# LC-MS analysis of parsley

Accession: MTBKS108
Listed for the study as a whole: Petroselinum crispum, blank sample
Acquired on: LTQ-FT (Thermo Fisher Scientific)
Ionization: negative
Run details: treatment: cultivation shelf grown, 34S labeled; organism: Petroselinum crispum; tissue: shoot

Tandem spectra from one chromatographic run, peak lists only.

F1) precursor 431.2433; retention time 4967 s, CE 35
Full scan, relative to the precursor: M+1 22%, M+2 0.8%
144.9474=100% / 163.0446=7% / 285.2979=9% / 413.4647=3%

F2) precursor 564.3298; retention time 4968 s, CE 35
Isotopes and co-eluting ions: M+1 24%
504.3685=10% / 505.5801=29% / 506.3506=100%

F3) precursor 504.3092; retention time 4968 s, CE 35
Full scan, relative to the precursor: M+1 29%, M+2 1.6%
279.2436=100% / 441.4284=14% / 442.4623=5%

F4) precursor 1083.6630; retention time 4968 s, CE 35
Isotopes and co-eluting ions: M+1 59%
346.2500=55% / 613.6166=34% / 703.4767=46% / 745.5755=88% / 764.1359=60% / 1009.3961=82% / 1067.3081=100%

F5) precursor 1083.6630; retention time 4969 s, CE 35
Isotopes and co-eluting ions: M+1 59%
415.3506=78% / 593.1283=82% / 629.9097=35% / 685.9099=15% / 758.4692=80% / 791.4788=87% / 1048.8320=40% / 1066.6252=100% / 1070.1301=71%

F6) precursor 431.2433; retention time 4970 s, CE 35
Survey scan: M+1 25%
145.0050=100% / 163.0567=5% / 285.3475=9% / 413.3074=4%

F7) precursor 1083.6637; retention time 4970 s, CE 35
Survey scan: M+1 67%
499.0970=16% / 681.6763=26% / 750.4779=85% / 779.9532=14% / 821.2284=100% / 971.8093=14% / 1024.8947=87% / 1040.0372=97% / 1062.7449=28%

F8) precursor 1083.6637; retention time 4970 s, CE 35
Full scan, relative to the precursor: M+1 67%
686.6221=100% / 792.9178=34% / 894.6340=67% / 902.6488=19%

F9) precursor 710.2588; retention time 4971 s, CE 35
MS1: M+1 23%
398.0789=29% / 431.3548=39% / 459.2028=30% / 472.3140=60% / 516.0203=45% / 516.7002=53% / 544.3958=29% / 564.4688=100% / 635.9644=32% / 645.6741=25% / 650.4119=29% / 663.4217=85% / 664.2222=30% / 666.3328=35% / 673.6170=32% / 674.2805=51% / 691.7517=89% / 692.8838=69%

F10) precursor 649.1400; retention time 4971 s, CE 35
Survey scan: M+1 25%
247.2417=3% / 268.8532=8% / 318.0460=4% / 366.8264=3% / 475.2018=4% / 504.4656=4% / 526.4940=4% / 557.8948=4% / 564.2845=100% / 565.0051=17% / 601.0031=3% / 602.9091=14% / 603.5782=6% / 605.2790=85% / 612.6032=7% / 631.4177=5%

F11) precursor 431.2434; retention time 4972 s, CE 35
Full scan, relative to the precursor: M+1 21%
144.9258=100% / 162.9861=3% / 285.3403=6%

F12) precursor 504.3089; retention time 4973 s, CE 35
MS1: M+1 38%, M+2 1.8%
279.2984=100% / 280.2889=23% / 442.3301=4%
